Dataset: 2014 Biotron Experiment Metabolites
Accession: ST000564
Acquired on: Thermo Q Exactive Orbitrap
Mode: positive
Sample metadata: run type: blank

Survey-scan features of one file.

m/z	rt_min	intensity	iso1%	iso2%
99.5318	1.16	2.1e6	-	-
201.9802	1.16	4.5e5	-	-
172.9776	1.16	2.4e5	-	-
81.5211	1.16	3.6e5	-	-
145.0498	1.16	3.5e5	-	-
85.0292	1.16	3.2e5	-	-
204.0869	1.17	1.7e7	8	1
186.0765	1.17	3.0e6	8	-
232.1181	1.17	2.6e6	9	-
539.6993	1.17	8.0e5	47	-
466.6725	1.17	5.8e5	38	-
445.6666	1.17	4.8e5	40	-
144.0658	1.17	4.7e5	-	-
518.6946	1.17	4.5e5	44	-
314.1236	1.17	4.2e5	14	-
168.0658	1.17	3.6e5	-	-
176.0556	1.17	3.5e5	-	-
350.1446	1.17	2.6e5	-	-
641.2401	1.17	2.4e5	47	-
158.0450	1.17	2.3e5	-	-
202.1916	1.17	3.5e6	9	-
126.0553	1.17	5.4e5	-	-
138.0553	1.17	5.1e5	-	-
112.0511	1.18	1.1e6	-	-
252.1443	1.18	4.0e5	-	-
83.0612	1.18	1.2e7	-	-
174.0875	1.18	2.1e6	6	-
176.1033	1.18	3.9e5	-	-
131.1182	1.18	3.3e5	-	-
163.1232	1.18	2.9e5	-	-
147.1131	1.18	2.7e5	-	-
99.0142	1.18	2.6e5	-	-
136.0621	1.18	2.5e5	-	-
114.0555	1.18	2.4e5	-	-
105.5205	1.18	2.2e5	-	-
123.0809	1.19	7.0e5	-	-
128.0823	1.19	5.7e5	-	-
146.0927	1.19	4.9e5	-	-
74.0973	1.19	4.4e5	-	-
139.0504	1.19	3.3e5	-	-
116.0710	1.19	3.1e5	-	-
128.0709	1.19	2.4e5	-	-
124.0397	1.20	2.7e5	-	-
75.0449	1.20	7.4e5	-	-
214.9877	1.20	4.4e5	-	-
182.5448	1.20	3.0e5	-	-
127.0393	1.21	4.7e5	-	-
205.0708	1.21	4.9e5	-	-
231.0867	1.21	2.4e5	-	-
142.0867	1.22	4.4e5	-	-
126.1282	1.22	4.3e5	-	-
194.1180	1.22	1.5e6	-	-
151.0968	1.22	9.6e5	-	-
173.0785	1.22	8.0e5	-	-
210.0243	1.22	6.6e5	-	-
247.1666	1.22	4.2e5	-	-
123.0922	1.22	3.9e5	-	-
210.1110	1.22	3.0e5	-	-
103.0508	1.22	2.8e5	-	-
102.0346	1.23	1.3e7	-	-
168.1235	1.23	3.8e5	-	-
110.0716	1.23	3.6e5	-	-
99.0143	1.23	3.5e5	-	-
108.0816	1.23	2.9e5	-	-
256.0143	1.23	2.8e5	-	-
169.0062	1.23	2.8e5	-	-
102.0556	1.23	3.8e6	5	-
140.0110	1.24	7.4e5	-	-
284.2067	1.24	5.4e5	-	-
239.1491	1.25	1.9e6	11	7
178.1231	1.25	2.7e5	-	-
238.0040	1.25	2.3e5	-	-
195.1230	1.25	4.1e6	8	5
152.1284	1.25	3.6e6	7	3
117.0915	1.25	2.1e6	7	-
156.1022	1.25	8.9e5	-	-
73.0657	1.25	7.0e5	-	-
90.0088	1.25	5.2e5	-	-
179.1281	1.25	4.1e5	-	-
200.1284	1.25	3.8e5	-	-
185.0813	1.25	3.7e5	-	-
167.1069	1.25	3.1e5	-	-
143.0705	1.25	3.0e5	-	-
135.1019	1.26	3.5e7	6	-
157.0840	1.26	1.6e7	6	-
114.0919	1.26	8.2e6	6	-
130.1594	1.26	3.3e6	10	-
122.0970	1.26	2.3e6	9	-
206.0408	1.26	1.6e6	7	-
89.0606	1.26	1.4e6	-	-
143.1070	1.26	1.3e6	11	-
212.1493	1.26	8.5e5	-	-
186.1127	1.26	7.7e5	-	-
344.2283	1.26	6.5e5	-	-
240.1806	1.26	6.5e5	-	-
166.0867	1.26	6.3e5	-	-
150.1281	1.26	6.1e5	-	-
188.1284	1.26	6.0e5	-	-
153.0912	1.26	5.9e5	-	-
156.5543	1.26	5.6e5	-	-
195.0363	1.26	5.2e5	-	-
160.1333	1.26	4.9e5	-	-
99.0143	1.26	4.7e5	-	-
162.1280	1.26	4.0e5	-	-
393.2090	1.26	4.0e5	-	-
139.0757	1.26	3.6e5	-	-
100.0764	1.26	3.3e5	-	-
127.0758	1.26	3.0e5	-	-
184.1334	1.26	2.9e5	-	-
200.0233	1.26	2.8e5	-	-
123.0461	1.26	2.8e5	-	-
165.1137	1.26	2.8e5	-	-
151.1233	1.26	2.7e5	-	-
172.0970	1.26	2.6e5	-	-
214.1438	1.26	2.5e5	-	-
388.2541	1.26	2.4e5	-	-
193.1437	1.26	2.4e5	-	-
138.1281	1.26	2.3e5	-	-
84.0816	1.27	9.3e6	6	-
136.0410	1.27	7.1e6	-	-
261.1313	1.27	6.8e6	9	-
217.1049	1.27	6.5e6	7	-
305.1569	1.27	3.6e6	13	-
124.0875	1.27	1.9e6	8	-
256.1758	1.27	1.8e6	-	-
203.1395	1.27	1.3e6	10	-
130.0868	1.27	1.3e6	-	-
349.1833	1.27	1.1e6	-	-
170.1179	1.27	1.1e6	11	-
148.5679	1.27	8.5e5	-	-
136.5426	1.27	6.5e5	-	-
141.0913	1.27	6.0e5	-	-
115.5279	1.27	5.9e5	-	-
186.0344	1.27	5.0e5	-	-
283.1756	1.27	4.7e5	-	-
110.0176	1.27	4.6e5	-	-
202.0162	1.27	3.8e5	-	-
185.1174	1.27	3.8e5	-	-
169.0862	1.27	3.5e5	-	-
100.1128	1.27	3.3e5	-	-
173.1076	1.27	3.2e5	-	-
132.1023	1.27	3.2e5	-	-
115.0757	1.27	3.1e5	-	-
149.0810	1.27	2.8e5	-	-
131.5739	1.27	2.8e5	-	-
219.0542	1.27	2.6e5	-	-
159.1210	1.27	2.6e5	-	-
187.0971	1.27	2.6e5	-	-
198.1492	1.27	2.5e5	-	-
208.1334	1.27	2.5e5	-	-
239.0870	1.27	2.5e5	-	-
131.1070	1.27	2.4e5	-	-
166.0258	1.27	2.4e5	-	-
125.0965	1.27	2.4e5	-	-
490.6075	1.27	2.3e5	75	-
146.1180	1.27	2.3e5	-	-
158.0968	1.27	2.2e7	11	1
89.5072	1.27	8.9e6	-	-
300.2021	1.27	1.6e6	13	-
249.0421	1.27	1.5e6	7	-
144.1023	1.27	1.3e6	7	-
235.0265	1.27	1.0e6	-	-
171.0657	1.27	4.9e5	-	-
117.0735	1.27	4.9e5	-	-
241.0497	1.27	4.5e5	-	-
183.1020	1.27	4.3e5	-	-
216.1387	1.27	4.0e5	-	-
192.1386	1.27	3.9e5	-	-
116.0532	1.27	3.6e5	-	-
437.2363	1.27	3.0e5	-	-
119.0861	1.27	2.9e5	-	-
124.5331	1.27	2.9e5	-	-
166.1231	1.27	2.5e5	-	-
129.0551	1.27	2.5e5	-	-
83.0613	1.28	2.6e7	-	-
128.0548	1.28	2.6e6	-	-
189.0761	1.28	7.9e5	-	-
277.1284	1.28	6.1e5	-	-
155.1069	1.28	4.4e5	-	-
137.0410	1.28	4.1e5	-	-
174.1127	1.28	3.8e5	-	-
128.5565	1.28	3.3e5	-	-
421.7582	1.28	3.2e5	39	-
259.1176	1.28	2.5e5	-	-
102.0345	1.28	2.0e7	-	-
409.2243	1.28	3.1e5	55	-
215.1253	1.28	2.7e5	-	-
102.0919	1.29	3.2e6	-	-
196.0043	1.29	6.5e5	-	-
208.0947	1.29	4.7e5	-	-
227.0341	1.29	4.0e5	-	-
156.1206	1.29	3.3e5	-	-
212.1185	1.29	8.5e6	13	-
172.1122	1.29	2.5e5	-	-
190.1592	1.29	2.2e5	-	-
222.1101	1.30	3.2e5	-	-
81.5212	1.30	2.0e6	-	-
143.0487	1.30	7.6e5	-	-
140.0020	1.30	3.5e5	-	-
83.0611	1.31	2.9e7	-	-
89.5072	1.31	1.0e7	-	-
130.5337	1.31	4.5e6	-	-
149.1174	1.31	4.0e6	6	-
181.0287	1.31	3.6e6	7	-
171.0991	1.31	3.5e6	-	-
123.0492	1.31	1.5e6	-	-
131.0354	1.31	4.8e5	-	-
116.1075	1.31	4.0e5	-	-
251.1255	1.31	2.9e5	-	-
253.9513	1.31	2.8e5	-	-
122.0604	1.31	2.4e5	-	-
102.0344	1.31	2.2e7	-	-
122.5475	1.31	1.4e7	-	-
112.5201	1.31	2.6e5	-	-
114.0737	1.32	1.5e6	11	-
135.0627	1.32	2.6e5	-	-
84.0564	1.32	2.2e5	-	-
197.0010	1.32	3.5e7	5	-
187.0459	1.32	4.1e6	-	-
155.9741	1.32	2.5e6	6	-
180.0994	1.32	9.3e5	-	-
88.5096	1.32	5.9e5	-	-
102.5331	1.32	4.2e5	-	-
90.5074	1.32	4.1e5	-	-
223.0942	1.32	2.9e5	-	-
294.9777	1.32	2.8e5	-	-
236.1257	1.32	2.5e5	-	-
97.0767	1.32	2.4e5	-	-
84.0451	1.32	2.4e5	-	-
137.9873	1.32	2.3e5	-	-
238.0274	1.33	2.8e6	9	-
172.1334	1.33	2.1e6	9	-
166.1439	1.33	9.0e5	-	-
356.9461	1.33	6.3e5	-	-
104.0308	1.33	5.7e5	-	-
129.5360	1.33	2.7e5	-	-
194.0218	1.33	2.7e5	-	-
153.9936	1.33	2.3e5	-	-
102.0344	1.33	2.3e7	-	-
81.5211	1.33	2.6e6	-	-
195.0056	1.33	2.0e6	17	-
146.0192	1.33	5.0e5	-	-
213.9828	1.33	4.0e5	-	-
86.0608	1.33	3.9e5	-	-
301.9039	1.33	3.6e5	-	-
171.0058	1.33	2.9e5	-	-
87.0560	1.33	2.5e5	-	-
83.0611	1.34	3.0e7	5	-
98.5127	1.34	1.2e7	-	-
111.0394	1.34	5.1e6	-	-
105.0428	1.34	3.7e6	-	-
199.0013	1.34	2.0e6	6	-
194.1153	1.34	1.7e6	9	-
222.0549	1.34	1.1e6	-	-
88.0764	1.34	1.0e6	-	-
110.0507	1.34	5.7e5	-	-
111.5411	1.34	4.8e5	-	-
223.9620	1.34	4.0e5	-	-
124.5440	1.34	3.5e5	-	-
285.9322	1.34	3.0e5	-	-
132.0355	1.34	3.8e5	-	-
180.0444	1.34	2.5e5	-	-
143.0607	1.34	2.2e5	-	-
102.0343	1.36	2.3e7	-	-
89.5072	1.36	1.2e7	-	-
147.0311	1.36	2.7e6	-	-
326.9586	1.36	6.9e5	-	-
215.0114	1.36	4.2e5	-	-
210.0093	1.36	4.2e5	-	-
188.0493	1.36	3.0e5	-	-
215.9791	1.36	2.8e5	-	-
154.9903	1.36	1.4e7	4	-
167.0131	1.36	1.3e7	5	-
342.9310	1.36	1.6e6	12	-
88.5096	1.36	5.9e5	-	-
164.0299	1.36	5.2e5	-	-
228.0074	1.36	4.6e5	-	-
263.9547	1.36	3.9e5	-	-
125.5298	1.36	3.1e5	-	-
275.9832	1.36	2.6e5	-	-
224.0115	1.37	1.2e7	7	9
208.0393	1.37	6.4e6	7	-
139.0180	1.37	8.2e5	-	-
237.0197	1.37	3.5e5	-	-
90.0556	1.37	3.2e5	-	-
155.9907	1.37	2.7e5	-	-
223.0146	1.37	2.7e5	-	-
74.0609	1.37	4.0e6	4	-
196.0168	1.37	3.4e6	-	-
101.0716	1.37	1.1e6	-	-
76.0401	1.37	7.0e5	-	-
144.9824	1.37	5.6e5	-	-
183.9853	1.37	4.3e5	-	-
260.0104	1.37	4.0e5	-	-
102.5360	1.38	2.1e6	-	-
72.0816	1.38	5.1e5	-	-
138.9953	1.38	5.1e5	-	-
119.5233	1.38	3.4e5	-	-
156.9909	1.38	3.0e5	-	-
110.0206	1.38	1.5e8	-	-
98.5126	1.38	2.2e7	0	-
89.5072	1.38	1.6e7	-	-
110.5218	1.38	1.5e7	5	2
111.0205	1.38	9.7e6	-	-
109.0232	1.38	8.5e6	-	-
131.5339	1.38	4.2e6	-	-
112.0183	1.38	3.6e6	-	-
109.5224	1.38	3.1e6	-	-
81.5211	1.38	2.3e6	-	-
138.4954	1.38	2.2e6	-	-
132.5315	1.38	1.9e6	-	-
99.0143	1.38	1.3e6	-	-
97.5151	1.38	1.2e6	-	-
152.9952	1.38	7.6e5	-	-
182.0071	1.38	7.3e5	-	-
109.5247	1.38	6.6e5	-	-
116.5246	1.38	6.1e5	-	-
77.9993	1.38	6.1e5	-	-
208.9709	1.38	5.7e5	-	-
90.5073	1.38	5.3e5	-	-
132.0354	1.38	5.2e5	-	-
130.5093	1.38	4.7e5	-	-
137.0377	1.38	4.2e5	-	-
111.5193	1.38	4.0e5	-	-
161.4942	1.38	3.8e5	-	-
159.0086	1.38	3.5e5	-	-
114.0174	1.38	3.4e5	-	-
133.5303	1.38	3.1e5	-	-
89.0088	1.38	3.0e5	-	-
151.0225	1.38	2.5e5	-	-
90.0089	1.39	7.6e5	-	-
218.9842	1.39	8.0e5	-	-
113.0172	1.39	4.7e5	-	-
200.9847	1.39	4.5e5	-	-
201.9911	1.39	2.8e5	-	-
181.9885	1.40	1.3e6	-	-
174.9990	1.40	1.3e6	-	-
195.9938	1.40	1.2e6	-	-
167.9986	1.40	1.1e6	-	-
175.4919	1.40	2.3e5	-	-
99.0559	1.40	1.3e6	-	-
98.0719	1.40	3.1e5	-	-
168.9877	1.40	2.5e5	-	-
328.9148	1.41	2.1e6	10	6
222.0165	1.41	7.6e5	-	-
250.9722	1.41	2.5e5	-	-
197.0203	1.41	2.5e5	-	-
74.0972	1.41	3.3e5	-	-
312.9427	1.42	1.5e6	-	-
209.9461	1.42	7.3e5	-	-
109.9909	1.42	4.1e5	-	-
326.9195	1.42	2.6e5	-	-
271.9164	1.42	5.3e5	-	-
193.9736	1.42	3.6e5	-	-
300.9201	1.43	5.0e5	-	-
89.1080	1.43	3.5e5	-	-
105.1029	1.43	3.4e5	-	-
102.0344	1.44	1.9e7	-	-
98.5127	1.44	1.3e7	-	-
206.0205	1.44	2.5e5	-	-
110.0333	1.44	4.3e5	-	-
83.0611	1.45	2.1e7	-	-
163.0459	1.45	3.9e5	-	-
190.9794	1.45	3.4e5	-	-
242.0221	1.46	3.3e5	-	-
109.9892	1.46	3.1e5	-	-
214.0035	1.46	4.4e5	-	-
145.0355	1.47	4.9e6	4	-
234.9566	1.47	3.5e6	-	-
89.5072	1.47	8.5e6	-	-
90.5073	1.47	2.8e5	-	-
98.5126	1.48	1.4e7	-	-
200.9961	1.49	1.2e6	-	-
185.0236	1.49	5.8e5	-	-
204.0247	1.49	2.4e5	-	-
143.0397	1.51	6.0e5	-	-
109.9902	1.51	4.3e5	-	-
249.9392	1.51	4.1e5	-	-
102.0344	1.51	2.5e7	-	-
89.5072	1.51	1.2e7	-	-
123.0491	1.51	1.8e6	-	-
94.0457	1.51	1.4e6	-	-
119.0258	1.51	7.6e5	-	-
90.0090	1.51	6.6e5	-	-
110.0506	1.51	6.1e5	-	-
131.0353	1.51	3.9e5	-	-
154.4858	1.51	2.9e5	-	-
123.0462	1.51	2.4e5	-	-
188.4577	1.52	3.6e5	-	-
163.4911	1.52	2.5e5	-	-
162.9982	1.53	9.5e5	-	-
102.0344	1.55	1.2e7	-	-
98.5127	1.56	1.4e7	-	-
160.1810	1.57	5.4e5	-	-
199.9879	1.60	5.8e5	-	-
89.5073	1.61	4.1e6	-	-
183.9827	1.61	2.4e5	-	-
126.9875	1.62	2.3e5	-	-
83.0611	1.63	1.1e7	-	-
91.0282	1.64	2.2e5	-	-
